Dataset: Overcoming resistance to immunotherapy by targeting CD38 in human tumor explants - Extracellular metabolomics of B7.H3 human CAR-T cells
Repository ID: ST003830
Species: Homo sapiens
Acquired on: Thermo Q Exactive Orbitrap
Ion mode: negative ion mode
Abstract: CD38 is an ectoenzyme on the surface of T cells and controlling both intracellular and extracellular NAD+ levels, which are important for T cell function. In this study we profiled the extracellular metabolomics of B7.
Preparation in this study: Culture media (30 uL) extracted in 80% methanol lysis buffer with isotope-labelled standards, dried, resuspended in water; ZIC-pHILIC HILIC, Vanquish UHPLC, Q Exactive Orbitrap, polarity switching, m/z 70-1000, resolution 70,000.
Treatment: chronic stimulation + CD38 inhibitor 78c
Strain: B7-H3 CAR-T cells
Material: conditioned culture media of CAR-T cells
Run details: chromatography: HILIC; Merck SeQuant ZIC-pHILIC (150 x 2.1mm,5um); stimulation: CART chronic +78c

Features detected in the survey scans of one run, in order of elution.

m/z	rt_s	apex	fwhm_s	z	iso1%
227.114	542	2.9e6	11	-	-
527.122	542	2.0e6	9	-	-
345.103	542	2.0e6	10	-	-
331.088	542	1.9e6	6	-	-
373.044	542	1.4e6	6	-	-
336.062	542	1.1e6	7	-	-
368.088	542	9.7e5	7	-	-
141.018	542	8.7e5	30	-	-
202.072	542	6.7e5	11	-	-
122.061	542	5.7e5	8	-	-
180.066	542	4.5e5	11	-	-
235.045	544	2.7e6	29	-	-
165.034	544	2.5e6	7	-	-
269.013	544	2.5e6	13	-	-
197.807	544	2.2e6	11	-	-
540.141	544	2.1e6	16	-	-
195.810	544	1.9e6	8	-	-
532.155	544	1.8e6	10	-	-
222.998	544	1.4e6	10	-	-
84.009	544	1.4e6	33	-	-
164.983	544	1.3e6	10	-	-
199.804	544	1.2e6	11	-	-
526.125	544	1.0e6	8	-	-
112.040	544	9.8e5	31	-	-
172.061	544	9.4e5	16	-	-
335.042	544	9.2e5	10	-	-
194.045	544	7.0e5	13	-	-
118.980	544	6.8e5	5	-	-
330.051	544	6.8e5	21	-	-
229.082	544	6.6e5	23	-	-
88.274	544	5.2e5	7	-	-
139.003	544	3.2e5	23	-	-
136.040	544	3.1e5	31	-	-
310.114	545	2.5e6	10	-	-
112.051	545	1.6e6	15	-	-
268.103	545	1.4e6	9	-	-
181.071	545	1.4e6	16	-	-
449.077	545	1.3e6	11	-	-
264.072	545	1.0e6	14	-	-
110.024	545	9.5e5	21	-	-
169.061	545	5.0e5	9	-	-
431.066	545	4.7e5	14	-	-
325.058	545	4.6e5	11	-	-
102.027	546	1.8e6	15	-	-
92.047	546	1.0e6	8	-	-
317.024	546	9.1e5	13	-	-
135.045	546	8.9e5	40	-	-
215.015	546	8.6e5	8	-	-
457.063	546	4.2e5	10	-	-
138.019	546	2.8e5	21	-	-
95.014	547	2.9e6	13	-	-
83.014	547	2.7e6	8	-	-
249.024	547	1.4e6	16	-	-
176.071	547	1.1e6	25	-	-
72.993	547	1.1e6	18	-	-
268.017	547	8.2e5	9	-	-
177.040	547	7.3e5	19	-	-
225.061	547	7.3e5	11	-	-
151.051	547	5.3e5	13	-	-
80.965	547	4.6e5	7	-	-
262.056	547	4.3e5	11	-	-
107.035	547	3.9e5	9	-	-
141.004	547	3.7e5	6	-	-
313.033	547	3.5e5	9	-	-
424.066	547	3.4e5	10	-	-
331.047	548	2.7e6	18	1	17
493.100	548	1.7e6	13	1	25
164.071	548	1.3e6	17	-	-
335.061	548	1.1e6	14	-	-
116.071	548	1.1e6	76	-	-
123.008	548	4.9e5	59	-	-
148.044	548	4.9e5	10	-	-
234.061	548	4.7e5	10	-	-
293.009	549	1.9e6	13	-	-
265.056	549	1.6e6	11	-	-
151.984	549	1.4e6	11	-	-
425.063	549	9.5e5	15	-	-
299.098	549	6.6e5	10	-	-
385.115	549	6.3e5	17	-	-
427.061	549	4.8e5	7	-	-
239.022	549	4.8e5	10	-	-
341.108	549	4.6e5	10	-	-
205.035	549	4.5e5	11	-	-
255.071	549	4.3e5	13	-	-
324.065	549	4.2e5	14	-	-
167.035	549	3.9e5	15	-	-
351.092	549	3.6e5	11	-	-
249.061	549	3.6e5	11	-	-
291.071	549	2.9e5	6	-	-
178.072	549	2.9e5	23	-	-
83.014	551	2.8e6	8	-	-
89.021	551	6.9e5	7	-	-
153.016	551	6.5e5	9	-	-
291.083	551	4.5e5	22	-	-
139.040	551	4.2e5	10	-	-
207.050	551	4.2e5	9	-	-
121.050	551	3.6e5	16	-	-
278.980	551	3.6e5	14	-	-
137.940	551	3.6e5	18	-	-
197.045	551	2.8e5	11	-	-
